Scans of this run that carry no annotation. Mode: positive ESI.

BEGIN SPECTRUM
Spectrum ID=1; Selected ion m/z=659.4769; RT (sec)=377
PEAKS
(227.202,999)
(228.205,149)
(659.477,145)
(641.446,87)
(133.086,54)
(89.060,50)
(642.449,25)
(177.114,23)
(463.251,15)
(229.209,14)
END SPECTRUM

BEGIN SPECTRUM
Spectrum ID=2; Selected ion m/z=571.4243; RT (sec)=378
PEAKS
(227.202,999)
(228.205,146)
(553.395,132)
(571.425,85)
(89.060,48)
(554.398,41)
(133.086,38)
(229.206,13)
(375.199,12)
(177.113,12)
END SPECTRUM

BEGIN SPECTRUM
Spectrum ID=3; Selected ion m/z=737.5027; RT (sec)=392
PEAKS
(737.506,999)
(735.438,227)
(678.351,215)
(734.442,187)
(677.347,168)
(133.086,156)
(188.100,134)
(689.435,132)
(617.335,120)
(135.117,116)
END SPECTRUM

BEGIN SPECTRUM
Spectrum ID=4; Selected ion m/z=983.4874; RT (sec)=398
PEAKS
(983.488,999)
(981.503,306)
(923.458,223)
(743.394,164)
(981.618,153)
(803.420,152)
(924.468,123)
(863.447,109)
(980.485,92)
(684.386,89)
END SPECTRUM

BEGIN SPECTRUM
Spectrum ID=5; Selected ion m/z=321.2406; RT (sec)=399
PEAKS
(321.239,999)
(171.145,158)
(133.088,91)
(151.098,73)
(135.092,56)
(175.059,52)
(84.080,50)
(260.976,43)
(167.105,35)
END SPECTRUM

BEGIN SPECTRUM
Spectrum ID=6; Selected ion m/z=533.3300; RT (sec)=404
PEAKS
(531.385,999)
(533.328,801)
(255.233,510)
(227.202,300)
(530.310,199)
(522.345,149)
(133.087,144)
(89.060,122)
(522.840,94)
(531.300,93)
END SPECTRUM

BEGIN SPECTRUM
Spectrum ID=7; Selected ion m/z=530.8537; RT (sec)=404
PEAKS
(529.298,999)
(255.233,684)
(457.279,280)
(133.087,225)
(530.859,137)
(87.044,122)
(177.115,120)
(254.145,118)
(89.058,105)
(256.239,105)
END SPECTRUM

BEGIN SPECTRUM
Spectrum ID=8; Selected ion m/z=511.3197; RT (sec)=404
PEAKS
(511.317,999)
(255.234,618)
(227.200,450)
(89.062,212)
(256.239,150)
(228.207,148)
(144.075,140)
(508.864,114)
(388.261,110)
(257.237,104)
END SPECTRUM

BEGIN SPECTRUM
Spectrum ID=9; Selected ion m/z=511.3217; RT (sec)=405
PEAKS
(511.318,999)
(227.202,693)
(255.234,610)
(89.061,159)
(228.207,137)
(177.113,104)
(256.237,102)
(509.331,97)
(509.305,94)
(133.087,84)
END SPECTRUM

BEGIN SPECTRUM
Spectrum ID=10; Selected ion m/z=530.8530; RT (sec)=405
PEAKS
(529.297,999)
(255.232,802)
(231.214,114)
(275.113,88)
(133.083,87)
(89.060,83)
(457.279,78)
(316.203,63)
(395.916,63)
(530.857,63)
END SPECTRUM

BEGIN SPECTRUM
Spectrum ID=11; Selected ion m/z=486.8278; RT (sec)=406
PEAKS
(255.232,999)
(485.273,779)
(89.061,145)
(133.087,122)
(256.235,115)
(232.134,82)
(413.286,78)
(259.080,76)
(407.234,76)
(233.232,72)
END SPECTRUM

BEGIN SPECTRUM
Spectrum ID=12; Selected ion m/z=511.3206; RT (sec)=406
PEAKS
(227.200,999)
(511.319,797)
(255.234,748)
(228.204,119)
(509.302,110)
(89.059,109)
(256.234,107)
(133.088,96)
(177.115,75)
(508.306,55)
END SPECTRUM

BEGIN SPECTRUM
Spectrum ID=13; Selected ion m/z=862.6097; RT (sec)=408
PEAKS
(255.233,999)
(862.610,414)
(256.236,156)
(133.085,105)
(89.061,73)
(257.237,21)
(845.572,19)
(253.220,16)
(221.142,14)
(846.607,14)
END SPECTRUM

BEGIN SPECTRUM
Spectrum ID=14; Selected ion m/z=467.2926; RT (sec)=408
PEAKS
(467.294,999)
(255.232,525)
(227.200,348)
(228.206,141)
(89.061,91)
(133.085,75)
(177.111,62)
(256.233,56)
(465.286,43)
(124.082,34)
END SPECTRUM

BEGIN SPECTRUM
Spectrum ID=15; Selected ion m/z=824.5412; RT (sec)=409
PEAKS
(824.543,999)
(256.234,25)
(255.233,23)
(595.331,20)
(820.600,20)
END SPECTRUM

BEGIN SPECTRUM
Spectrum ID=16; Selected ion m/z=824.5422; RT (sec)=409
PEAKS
(824.544,999)
(255.234,31)
(595.323,25)
(256.235,22)
(820.594,20)
END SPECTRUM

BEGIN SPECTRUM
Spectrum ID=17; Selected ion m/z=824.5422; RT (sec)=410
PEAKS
(824.542,999)
(256.238,29)
(255.232,25)
(820.586,24)
(595.330,21)
(821.590,13)
END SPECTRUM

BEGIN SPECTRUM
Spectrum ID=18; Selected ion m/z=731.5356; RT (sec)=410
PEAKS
(255.233,999)
(256.236,137)
(731.532,117)
(713.508,56)
(133.086,50)
(89.060,47)
(177.113,24)
(507.282,20)
(257.238,18)
(714.506,16)
END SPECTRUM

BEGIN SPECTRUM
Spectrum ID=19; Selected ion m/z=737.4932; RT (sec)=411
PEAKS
(735.487,999)
(737.494,113)
(507.275,12)
END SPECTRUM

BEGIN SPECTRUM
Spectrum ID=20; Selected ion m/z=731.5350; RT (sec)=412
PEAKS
(255.233,999)
(731.535,278)
(256.236,169)
(713.505,113)
(133.086,59)
(89.060,48)
(714.505,41)
(257.239,20)
(177.113,19)
(507.278,19)
END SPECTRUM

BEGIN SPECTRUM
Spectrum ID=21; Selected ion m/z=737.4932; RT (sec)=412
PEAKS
(735.487,999)
(737.493,106)
(507.279,11)
END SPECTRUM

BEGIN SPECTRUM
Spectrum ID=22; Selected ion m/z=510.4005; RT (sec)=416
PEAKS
(255.233,999)
(256.237,192)
(493.372,145)
(510.397,98)
(494.379,37)
(89.061,23)
(133.086,20)
(227.202,20)
(495.394,14)
(257.240,12)
END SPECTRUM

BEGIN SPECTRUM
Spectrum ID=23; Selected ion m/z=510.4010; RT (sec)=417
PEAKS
(255.233,999)
(256.236,153)
(493.373,144)
(510.404,89)
(494.377,50)
(89.060,36)
(257.239,20)
(227.203,17)
(495.378,13)
(507.298,11)
END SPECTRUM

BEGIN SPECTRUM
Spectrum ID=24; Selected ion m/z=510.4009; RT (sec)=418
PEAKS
(255.233,999)
(256.235,235)
(493.375,139)
(510.400,106)
(494.379,39)
(257.237,22)
(133.084,16)
(495.379,12)
(508.291,12)
(177.118,11)
END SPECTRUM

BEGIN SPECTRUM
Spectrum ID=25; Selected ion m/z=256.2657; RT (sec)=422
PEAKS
(256.263,999)
(85.102,60)
(109.101,32)
(133.082,29)
(121.069,27)
(186.186,25)
(102.088,24)
(131.069,22)
(214.251,20)
(124.037,17)
END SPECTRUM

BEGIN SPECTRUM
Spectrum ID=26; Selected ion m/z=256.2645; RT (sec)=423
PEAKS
(256.265,999)
(88.079,27)
(214.244,16)
(116.106,13)
(102.093,12)
(103.079,10)
(172.170,9)
END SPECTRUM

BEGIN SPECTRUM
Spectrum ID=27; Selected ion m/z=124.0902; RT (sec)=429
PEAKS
(124.086,999)
(123.088,120)
(124.043,105)
(123.025,68)
(123.928,49)
END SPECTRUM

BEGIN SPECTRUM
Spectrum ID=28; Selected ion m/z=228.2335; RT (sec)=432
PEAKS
(228.233,999)
(228.190,108)
(227.121,84)
(227.205,56)
END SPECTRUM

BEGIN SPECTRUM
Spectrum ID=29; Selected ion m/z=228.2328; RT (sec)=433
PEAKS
(228.232,999)
(221.880,78)
END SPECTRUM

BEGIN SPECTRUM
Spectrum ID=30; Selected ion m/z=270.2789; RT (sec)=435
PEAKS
(270.281,999)
(212.191,80)
(211.029,61)
(212.232,47)
END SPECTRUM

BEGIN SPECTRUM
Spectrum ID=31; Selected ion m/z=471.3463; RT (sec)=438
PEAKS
(469.309,999)
(341.290,575)
(175.101,479)
(307.110,383)
(207.062,342)
(468.282,342)
(389.259,328)
(137.057,301)
(162.901,301)
(307.267,287)
END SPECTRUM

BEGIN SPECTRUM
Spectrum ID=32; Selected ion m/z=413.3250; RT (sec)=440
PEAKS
(413.325,999)
(241.204,46)
(403.952,44)
(273.258,41)
(84.082,35)
(137.137,34)
(89.058,32)
(229.067,32)
(151.069,31)
(305.807,31)
END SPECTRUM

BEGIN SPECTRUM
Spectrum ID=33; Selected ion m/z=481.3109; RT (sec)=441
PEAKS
(283.264,999)
(481.307,702)
(284.266,321)
(89.060,221)
(479.332,110)
(133.087,105)
(283.171,87)
(265.168,48)
(102.070,44)
(80.058,40)
END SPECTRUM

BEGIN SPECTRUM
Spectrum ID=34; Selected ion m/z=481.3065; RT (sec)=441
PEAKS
(481.308,999)
(283.264,627)
(133.088,175)
(284.268,148)
(177.113,61)
(479.333,55)
(89.060,53)
(239.236,53)
(240.222,21)
(221.149,20)
END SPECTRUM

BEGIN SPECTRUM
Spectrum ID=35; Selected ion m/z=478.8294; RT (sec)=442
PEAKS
(283.264,999)
(284.268,200)
(89.060,93)
(239.235,68)
(133.087,65)
(177.114,49)
(98.983,35)
(166.098,31)
(155.104,30)
(144.103,29)
END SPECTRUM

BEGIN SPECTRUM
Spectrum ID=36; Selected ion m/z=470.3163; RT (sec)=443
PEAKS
(283.264,999)
(284.266,162)
(470.320,145)
(166.093,137)
(210.116,105)
(239.231,90)
(85.104,86)
(188.107,57)
(323.321,56)
(134.093,54)
END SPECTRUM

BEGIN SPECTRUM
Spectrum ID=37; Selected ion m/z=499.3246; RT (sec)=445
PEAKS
(499.326,999)
(283.263,112)
(497.354,57)
(476.818,44)
(496.319,37)
(321.287,24)
(381.300,22)
(133.084,20)
(171.135,20)
(496.817,19)
END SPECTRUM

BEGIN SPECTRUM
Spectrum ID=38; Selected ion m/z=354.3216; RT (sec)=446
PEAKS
(331.301,999)
(75.026,290)
(331.252,169)
(203.147,160)
(332.303,156)
(111.120,150)
(99.064,124)
(107.053,94)
(235.235,94)
(296.151,94)
END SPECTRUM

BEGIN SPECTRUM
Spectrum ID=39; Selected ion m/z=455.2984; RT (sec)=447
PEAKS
(455.295,999)
(102.071,59)
(121.099,59)
(246.208,54)
(283.265,51)
(439.338,51)
(307.256,48)
(411.274,48)
(276.714,47)
(384.303,47)
END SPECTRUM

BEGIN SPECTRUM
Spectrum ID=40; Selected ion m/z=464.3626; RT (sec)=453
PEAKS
(283.263,999)
(284.266,251)
(346.350,101)
(209.106,82)
(227.202,80)
(283.314,80)
(447.341,78)
(225.042,74)
(227.146,74)
(208.033,65)
END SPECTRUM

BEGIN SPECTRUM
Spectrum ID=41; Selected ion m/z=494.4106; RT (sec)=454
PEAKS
(283.264,999)
(284.265,184)
(477.381,118)
(283.231,40)
(255.235,30)
(175.150,27)
(311.286,25)
(492.389,23)
(382.227,23)
(177.113,20)
END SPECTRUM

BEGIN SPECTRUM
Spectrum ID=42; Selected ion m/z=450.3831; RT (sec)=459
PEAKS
(283.265,999)
(284.268,148)
(433.352,64)
(133.088,42)
(405.149,33)
(98.983,31)
(183.173,28)
(260.301,28)
(433.394,26)
(156.068,25)
END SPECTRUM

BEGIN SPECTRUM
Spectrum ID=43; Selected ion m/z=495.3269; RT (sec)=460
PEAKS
(283.264,999)
(495.331,619)
(284.268,263)
(477.377,162)
(89.060,148)
(133.085,130)
(177.113,69)
(117.090,60)
(300.232,59)
(405.349,52)
END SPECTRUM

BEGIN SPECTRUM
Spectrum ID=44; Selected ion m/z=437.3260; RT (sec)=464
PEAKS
(437.324,999)
(98.985,188)
(435.314,38)
(215.010,25)
(116.993,22)
(267.174,21)
(117.008,18)
(205.203,17)
(406.319,15)
(95.085,15)
END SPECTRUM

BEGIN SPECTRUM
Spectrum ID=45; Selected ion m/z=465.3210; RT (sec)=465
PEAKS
(225.048,999)
(89.059,933)
(405.304,917)
(347.349,704)
(325.197,672)
(413.070,589)
(133.087,573)
(240.154,573)
(191.107,557)
(161.108,540)
END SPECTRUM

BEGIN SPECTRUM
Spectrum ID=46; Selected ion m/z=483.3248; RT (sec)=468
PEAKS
(481.349,999)
(483.331,196)
(111.075,46)
(87.052,42)
(298.278,38)
(132.104,33)
(476.836,30)
(477.340,30)
(481.295,30)
(182.126,28)
END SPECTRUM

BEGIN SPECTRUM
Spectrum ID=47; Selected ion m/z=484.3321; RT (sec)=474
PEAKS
(311.296,999)
(481.259,211)
(312.297,194)
(83.088,191)
(89.064,121)
(98.984,121)
(425.193,107)
(482.266,97)
(482.342,94)
(202.101,90)
END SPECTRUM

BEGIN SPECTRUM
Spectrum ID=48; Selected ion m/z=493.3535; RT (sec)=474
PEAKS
(311.297,999)
(312.298,187)
(177.113,170)
(133.085,138)
(89.061,119)
(227.196,61)
(155.100,59)
(297.280,56)
(98.986,48)
(172.145,47)
END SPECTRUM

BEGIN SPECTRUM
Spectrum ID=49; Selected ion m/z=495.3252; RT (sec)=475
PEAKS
(311.294,999)
(495.324,960)
(312.298,228)
(133.087,218)
(89.060,160)
(177.113,126)
(221.140,109)
(267.268,56)
(313.302,42)
(124.080,37)
END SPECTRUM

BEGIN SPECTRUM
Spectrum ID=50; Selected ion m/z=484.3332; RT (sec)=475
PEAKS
(311.296,999)
(312.298,323)
(133.084,90)
(188.100,86)
(313.284,85)
(89.058,59)
(173.160,52)
(348.683,50)
(122.063,48)
(267.266,47)
END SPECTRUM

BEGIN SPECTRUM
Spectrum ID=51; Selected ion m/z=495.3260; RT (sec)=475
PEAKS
(495.325,999)
(311.294,757)
(312.300,176)
(133.086,175)
(89.061,86)
(177.113,84)
(134.087,43)
(267.269,42)
(178.117,36)
(313.300,33)
END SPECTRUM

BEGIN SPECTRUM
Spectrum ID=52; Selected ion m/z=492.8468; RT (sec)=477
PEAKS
(311.298,999)
(133.087,350)
(312.297,275)
(89.058,256)
(177.110,170)
(487.716,126)
(283.255,83)
(188.103,75)
(210.126,72)
(221.135,68)
END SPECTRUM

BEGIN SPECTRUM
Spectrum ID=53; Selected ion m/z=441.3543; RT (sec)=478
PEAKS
(441.353,999)
(311.294,54)
(111.118,49)
(282.775,39)
(231.220,32)
(383.330,32)
(267.269,26)
(425.244,25)
(179.178,24)
(438.429,24)
END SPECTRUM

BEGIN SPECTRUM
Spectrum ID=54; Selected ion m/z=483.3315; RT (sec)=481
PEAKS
(483.331,999)
(311.300,151)
(372.216,151)
(257.168,134)
(313.284,131)
(481.347,131)
(177.118,127)
(87.043,107)
(215.021,107)
(81.033,101)
END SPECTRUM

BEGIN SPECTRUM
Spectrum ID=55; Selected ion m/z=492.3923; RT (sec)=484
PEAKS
(311.296,999)
(312.299,435)
(147.104,118)
(210.179,110)
(184.121,83)
(313.312,83)
(177.112,80)
(89.063,75)
(163.100,72)
(85.100,67)
END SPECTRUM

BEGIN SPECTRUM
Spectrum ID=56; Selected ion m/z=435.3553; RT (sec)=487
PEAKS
(98.985,999)
(116.995,165)
(213.008,134)
(157.122,83)
(151.035,81)
(198.999,78)
(113.066,76)
(313.306,55)
(227.195,53)
(267.172,53)
END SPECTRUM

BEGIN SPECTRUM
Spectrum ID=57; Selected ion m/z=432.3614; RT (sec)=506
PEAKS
(98.985,999)
(191.106,221)
(432.358,154)
(110.106,85)
(213.011,80)
(85.104,79)
(267.180,75)
(229.003,71)
(203.186,66)
(283.111,66)
END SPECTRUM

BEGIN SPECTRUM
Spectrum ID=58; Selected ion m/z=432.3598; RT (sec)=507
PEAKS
(98.984,999)
(191.106,207)
(432.357,186)
(176.084,96)
(168.082,73)
(247.010,73)
(229.000,67)
(152.087,65)
(164.082,63)
(165.098,61)
END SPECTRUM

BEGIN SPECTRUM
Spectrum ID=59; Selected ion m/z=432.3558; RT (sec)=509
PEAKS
(98.985,999)
(191.106,484)
(432.356,234)
(194.997,222)
(203.111,153)
(197.015,137)
(166.093,125)
(234.011,106)
(283.265,103)
(85.102,94)
END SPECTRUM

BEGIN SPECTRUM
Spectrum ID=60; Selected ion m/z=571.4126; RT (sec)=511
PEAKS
(569.401,999)
(173.154,276)
(571.415,179)
(117.092,143)
(214.156,143)
(115.113,128)
(185.134,114)
(86.059,98)
(243.179,77)
(568.493,75)
END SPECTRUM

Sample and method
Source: Homo sapiens
Acquired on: maXis impact HD
Material: stool (fecal swab)
Method: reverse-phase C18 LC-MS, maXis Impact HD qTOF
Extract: 90% ethanol-water
Study: American Gut Phase 1 - Metabolomics
